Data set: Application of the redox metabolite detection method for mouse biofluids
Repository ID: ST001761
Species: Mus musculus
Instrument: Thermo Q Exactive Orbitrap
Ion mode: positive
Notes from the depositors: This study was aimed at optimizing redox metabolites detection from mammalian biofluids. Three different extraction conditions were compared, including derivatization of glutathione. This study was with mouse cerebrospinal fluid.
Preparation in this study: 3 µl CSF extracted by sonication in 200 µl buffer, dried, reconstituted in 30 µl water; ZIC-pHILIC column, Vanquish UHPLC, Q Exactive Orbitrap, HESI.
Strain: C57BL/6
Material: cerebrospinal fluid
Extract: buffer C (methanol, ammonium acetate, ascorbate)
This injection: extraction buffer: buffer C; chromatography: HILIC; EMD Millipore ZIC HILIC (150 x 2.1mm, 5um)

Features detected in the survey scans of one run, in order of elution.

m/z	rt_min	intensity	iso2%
776.230	1.83	5.8e4	-
850.249	1.83	4.8e4	-
924.267	1.83	3.8e4	-
657.584	1.83	3.5e4	-
556.441	1.83	3.5e4	-
417.040	1.83	2.6e4	-
370.431	1.83	2.5e4	-
223.063	1.85	6.9e4	-
554.175	1.85	5.6e4	-
445.119	1.85	5.0e4	-
297.082	1.85	4.8e4	-
364.136	1.85	4.7e4	-
332.999	1.85	2.9e4	-
337.143	1.85	2.8e4	-
464.144	1.85	2.8e4	-
629.552	1.88	3.0e4	-
392.253	1.90	4.5e4	-
389.111	1.90	4.1e4	-
375.321	1.90	3.7e4	-
477.379	1.90	2.9e4	-
74.094	1.93	7.5e4	-
284.294	1.93	6.7e4	-
280.263	1.93	5.9e4	-
423.259	1.93	3.3e4	-
710.627	1.93	3.1e4	-
74.060	1.93	2.5e4	-
333.299	1.93	2.3e4	-
465.343	1.95	3.9e4	-
409.280	1.95	2.7e4	-
319.284	1.95	2.5e4	-
125.107	1.95	2.1e4	-
758.219	1.98	6.6e4	66
505.411	1.98	6.3e4	-
519.488	1.98	6.2e4	-
686.200	1.98	5.5e4	-
243.122	1.98	5.0e4	-
403.352	1.98	5.0e4	-
189.148	1.98	4.0e4	-
251.046	1.98	3.3e4	-
185.153	1.98	2.9e4	-
539.163	1.98	2.8e4	-
835.755	1.98	2.7e4	-
834.236	1.98	2.7e4	-
118.068	1.98	2.5e4	-
260.149	2.00	4.9e4	-
310.237	2.00	4.5e4	-
249.205	2.00	4.3e4	-
288.180	2.00	3.9e4	-
312.252	2.00	3.8e4	-
654.565	2.00	3.6e4	-
872.767	2.00	3.0e4	-
444.308	2.00	3.0e4	-
322.258	2.00	2.9e4	-
343.187	2.00	2.8e4	-
278.247	2.00	2.7e4	-
275.258	2.00	2.7e4	-
293.195	2.00	2.6e4	-
229.086	2.00	2.6e4	-
177.054	2.03	4.9e4	-
270.242	2.03	4.5e4	-
400.253	2.03	4.5e4	-
296.258	2.03	3.7e4	-
279.180	2.03	3.1e4	-
294.242	2.03	2.9e4	-
832.238	2.05	4.2e4	-
239.127	2.05	4.0e4	-
127.075	2.05	3.3e4	-
291.252	2.05	3.2e4	-
200.201	2.05	3.1e4	-
404.235	2.05	2.8e4	-
280.162	2.05	2.8e4	-
294.263	2.05	2.7e4	-
254.211	2.08	4.5e4	-
155.047	2.08	3.6e4	-
242.211	2.08	3.5e4	-
280.175	2.08	2.9e4	-
230.175	2.08	2.8e4	-
270.206	2.10	4.4e4	-
292.226	2.10	4.1e4	-
221.138	2.10	3.6e4	-
234.134	2.10	2.9e4	-
240.142	2.10	2.5e4	-
657.584	2.10	2.1e4	-
193.158	2.13	5.8e4	-
254.075	2.13	5.8e4	-
309.226	2.13	5.4e4	-
242.175	2.13	4.2e4	-
125.096	2.13	3.8e4	-
225.196	2.13	2.6e4	-
240.195	2.15	7.6e4	-
245.221	2.15	7.3e4	-
220.133	2.15	7.1e4	-
259.237	2.15	5.8e4	-
197.153	2.15	4.5e4	-
226.097	2.15	3.3e4	-
157.122	2.15	3.2e4	-
262.164	2.15	2.9e4	-
185.117	2.15	2.5e4	-
183.138	2.18	6.7e4	-
152.026	2.18	6.3e4	-
615.347	2.18	4.4e4	-
181.122	2.18	4.2e4	-
239.995	2.18	3.8e4	-
121.101	2.18	3.6e4	-
179.143	2.18	3.5e4	-
665.464	2.18	3.1e4	-
165.046	2.20	6.6e4	-
198.185	2.20	5.2e4	-
123.080	2.20	2.6e4	-
476.305	2.23	7.7e4	-
520.332	2.23	7.1e4	-
116.062	2.23	6.8e4	-
141.010	2.23	4.1e4	-
234.148	2.23	3.9e4	-
306.300	2.23	3.6e4	-
275.258	2.25	3.9e4	-
193.122	2.25	3.9e4	-
220.177	2.25	3.2e4	-
115.075	2.25	3.2e4	-
186.196	2.25	3.2e4	-
317.149	2.25	3.1e4	-
109.101	2.28	7.2e4	-
400.305	2.28	3.9e4	-
236.083	2.28	3.6e4	-
137.096	2.28	3.6e4	-
752.512	2.28	3.5e4	-
203.183	2.28	3.5e4	-
301.284	2.28	3.0e4	-
226.069	2.30	6.4e4	-
244.226	2.30	5.6e4	-
165.028	2.30	4.7e4	-
208.070	2.30	4.6e4	-
155.154	2.30	4.3e4	-
217.190	2.33	5.4e4	-
224.068	2.33	5.2e4	-
129.070	2.33	5.2e4	-
128.062	2.33	4.3e4	-
205.137	2.33	4.2e4	-
168.039	2.33	3.7e4	-
122.096	2.35	3.9e4	-
183.101	2.35	3.4e4	-
186.185	2.35	3.3e4	-
173.118	2.35	3.3e4	-
188.129	2.35	2.6e4	-
158.117	2.38	6.3e4	-
180.159	2.38	3.5e4	-
195.138	2.38	2.9e4	-
449.293	2.38	2.8e4	-
127.075	2.38	2.2e4	-
120.044	2.40	3.0e4	-
155.118	2.40	2.8e4	-
127.112	2.40	2.7e4	-
140.107	2.40	2.6e4	-
169.086	2.40	2.4e4	-
284.294	2.40	2.3e4	-
328.232	2.43	6.6e4	-
245.222	2.43	5.1e4	-
362.253	2.43	4.6e4	-
256.109	2.43	4.3e4	-
201.168	2.43	3.8e4	-
621.438	2.43	3.4e4	-
278.268	2.43	2.7e4	-
389.396	2.43	2.6e4	-
307.237	2.43	2.4e4	-
170.154	2.45	4.8e4	-
337.248	2.45	3.9e4	-
614.482	2.45	3.8e4	-
181.079	2.45	3.6e4	-
168.138	2.45	2.7e4	-
321.253	2.45	2.6e4	-
242.084	2.48	5.3e4	-
185.117	2.48	2.5e4	-
168.946	2.50	3.8e4	-
219.095	2.50	2.9e4	-
244.081	2.50	2.9e4	-
74.060	2.50	2.8e4	-
242.284	2.53	3.4e4	-
153.028	2.53	3.0e4	-
240.062	2.55	4.0e4	-
346.310	2.55	4.0e4	-
172.181	2.55	3.7e4	-
355.284	2.55	3.5e4	-
138.994	2.55	3.3e4	-
142.086	2.55	2.5e4	-
175.112	2.55	2.5e4	-
179.043	2.58	7.1e4	-
241.076	2.58	5.5e4	-
177.112	2.58	4.9e4	-
211.070	2.58	3.6e4	-
142.078	2.58	3.6e4	-
170.117	2.58	3.2e4	-
556.441	2.58	3.2e4	-
102.055	2.58	2.6e4	-
332.999	2.58	2.6e4	-
118.065	2.58	2.5e4	-
344.891	2.58	2.3e4	-
159.065	2.58	2.2e4	-
221.101	2.60	5.7e4	-
74.094	2.60	4.8e4	-
222.109	2.60	4.7e4	-
266.914	2.60	4.1e4	-
274.910	2.60	3.9e4	-
811.754	2.63	3.0e4	-
223.063	2.63	2.7e4	-
131.086	2.63	2.3e4	-
124.039	2.63	2.0e4	-
198.052	2.65	5.4e4	-
293.222	2.65	3.9e4	-
452.394	2.65	3.9e4	-
202.144	2.65	3.1e4	-
510.311	2.65	3.0e4	-
252.078	2.65	2.3e4	-
682.596	2.65	2.2e4	-
208.154	2.68	6.8e4	-
222.052	2.68	3.5e4	-
254.115	2.68	2.5e4	-
172.097	2.73	4.1e4	-
164.136	2.75	2.9e4	-
863.786	2.75	2.6e4	-
247.226	2.75	2.5e4	-
184.133	2.78	6.1e4	-
197.154	2.78	3.9e4	-
614.482	2.78	3.8e4	-
535.264	2.78	2.8e4	-
629.553	2.78	2.8e4	-
821.740	2.78	2.8e4	-
242.284	2.78	2.8e4	-
657.584	2.78	2.6e4	-
181.122	2.78	2.4e4	-
280.175	2.81	5.8e4	-
144.065	2.81	3.9e4	-
792.705	2.81	3.0e4	-
138.091	2.83	4.3e4	-
182.165	2.83	2.1e4	-
116.016	2.86	6.9e4	-
170.045	2.86	2.8e4	-
797.739	2.86	2.5e4	-
196.154	2.88	5.1e4	-
322.909	2.88	4.0e4	-
235.117	2.88	3.4e4	-
759.220	2.88	2.9e4	-
890.813	2.88	2.8e4	-
287.151	2.88	2.7e4	-
180.159	2.88	2.7e4	-
154.086	2.88	2.5e4	-
780.705	2.88	2.4e4	-
189.148	2.88	2.3e4	-
880.825	2.88	2.2e4	-
275.160	2.91	3.2e4	-
865.801	2.91	2.4e4	-
190.144	2.91	2.3e4	-
279.180	2.91	2.0e4	-
156.102	2.93	4.0e4	-
133.086	2.93	3.3e4	-
239.128	2.93	3.3e4	-
825.771	2.93	3.3e4	-
139.075	2.93	3.0e4	-
795.724	2.93	2.9e4	-
90.091	2.93	2.7e4	-
654.565	2.93	2.6e4	-
257.149	2.93	2.6e4	-
293.195	2.93	2.1e4	-
206.139	2.96	3.9e4	-
168.138	2.96	2.8e4	-
907.847	2.96	2.4e4	-
768.704	2.98	4.3e4	-
220.182	2.98	3.6e4	-
319.284	2.98	2.6e4	-
99.055	2.98	2.6e4	-
127.075	2.98	2.5e4	-
183.138	2.98	2.4e4	-
490.400	2.98	2.1e4	-
234.149	2.98	1.8e4	-
173.119	3.01	3.4e4	-
118.086	3.01	2.9e4	-
317.149	3.01	2.7e4	-
288.253	3.01	2.5e4	-
846.751	3.01	2.4e4	-
180.102	3.01	1.9e4	-
175.112	3.01	1.8e4	-
332.005	3.03	2.5e4	-
194.154	3.03	2.3e4	-
166.097	3.06	7.3e4	-
289.055	3.06	3.1e4	-
120.044	3.06	2.1e4	-
295.201	3.08	3.4e4	-
242.284	3.08	2.7e4	-
137.071	3.08	2.3e4	-
417.039	3.11	4.8e4	-
102.055	3.11	4.1e4	-
149.013	3.11	3.9e4	-
273.253	3.11	2.5e4	-
261.120	3.11	2.3e4	-
235.913	3.11	1.9e4	-
358.979	3.13	6.3e4	-
471.104	3.13	3.6e4	-
103.955	3.13	3.3e4	-
360.977	3.13	3.3e4	-
444.308	3.13	2.9e4	-
682.596	3.13	2.7e4	-
233.915	3.13	2.7e4	-
665.465	3.13	2.4e4	-
473.102	3.13	2.2e4	-
336.105	3.13	2.2e4	-
265.190	3.16	5.3e4	-
291.252	3.16	3.5e4	-
186.196	3.16	2.4e4	-
455.178	3.18	5.7e4	-
252.123	3.18	3.9e4	-
225.196	3.18	2.6e4	-
278.268	3.18	2.5e4	-
223.063	3.18	2.5e4	-
121.966	3.18	2.5e4	-
164.136	3.18	2.3e4	-
215.164	3.18	2.0e4	-
144.102	3.18	1.8e4	-
185.154	3.21	2.5e4	-
184.133	3.21	2.1e4	-
436.303	3.21	2.1e4	-
124.112	3.23	4.2e4	-
125.096	3.23	3.3e4	-
370.431	3.23	2.5e4	-
405.299	3.23	2.5e4	-
294.263	3.23	1.8e4	-
279.206	3.26	6.0e4	-
143.040	3.26	3.5e4	-
127.050	3.26	2.9e4	-
160.060	3.26	2.8e4	-
274.910	3.26	2.8e4	-
175.048	3.26	2.6e4	-
128.071	3.26	2.5e4	-
251.070	3.26	2.2e4	-
251.175	3.28	4.8e4	-
280.162	3.28	2.7e4	-
91.054	3.28	2.5e4	-
245.099	3.28	2.4e4	-
138.055	3.28	2.2e4	-
806.721	3.28	1.9e4	-
268.175	3.31	4.5e4	-
658.509	3.31	2.4e4	-
126.055	3.33	2.7e4	-
259.190	3.33	2.1e4	-
125.107	3.36	3.5e4	-
372.319	3.36	2.5e4	-
141.066	3.38	3.1e4	-
234.134	3.38	2.7e4	-
496.420	3.38	2.6e4	-
131.085	3.38	2.6e4	-
332.005	3.38	2.3e4	-
74.079	3.38	1.9e4	-
116.071	3.41	3.2e4	-
493.349	3.41	3.1e4	-
207.017	3.41	2.6e4	-
168.138	3.41	2.4e4	-
738.659	3.41	2.3e4	-
417.376	3.41	2.2e4	-
186.196	3.43	2.7e4	-
189.148	3.43	2.6e4	-
249.206	3.43	1.8e4	-
123.080	3.46	2.9e4	-
685.615	3.46	2.7e4	-
72.081	3.46	2.6e4	-
143.081	3.46	2.1e4	-
766.689	3.48	2.9e4	-
464.143	3.48	2.8e4	-
795.724	3.48	2.8e4	-
117.139	3.48	2.6e4	-
279.180	3.48	2.4e4	-
322.258	3.48	2.3e4	-
182.165	3.48	2.2e4	-
574.494	3.48	2.1e4	-
305.171	3.48	1.9e4	-
277.179	3.48	1.6e4	-
305.303	3.51	3.4e4	-
334.337	3.51	3.3e4	-
752.513	3.51	3.2e4	-
273.253	3.51	3.1e4	-
115.123	3.51	2.8e4	-
158.190	3.51	2.8e4	-
247.226	3.51	2.7e4	-
319.284	3.51	2.4e4	-
180.159	3.51	2.3e4	-
282.189	3.51	2.3e4	-
288.253	3.51	2.0e4	-
166.086	3.51	1.9e4	-
626.533	3.51	1.9e4	-
444.404	3.51	1.8e4	-
155.118	3.53	2.8e4	-
832.238	3.53	2.3e4	-
629.553	3.53	2.2e4	-
793.709	3.53	1.7e4	-
239.127	3.56	2.4e4	-
118.068	3.56	2.1e4	-
99.055	3.56	2.0e4	-
825.770	3.58	3.2e4	-
821.740	3.58	3.0e4	-
236.113	3.58	2.7e4	-
760.218	3.58	2.3e4	-
388.341	3.58	1.8e4	-
550.216	3.58	1.7e4	-
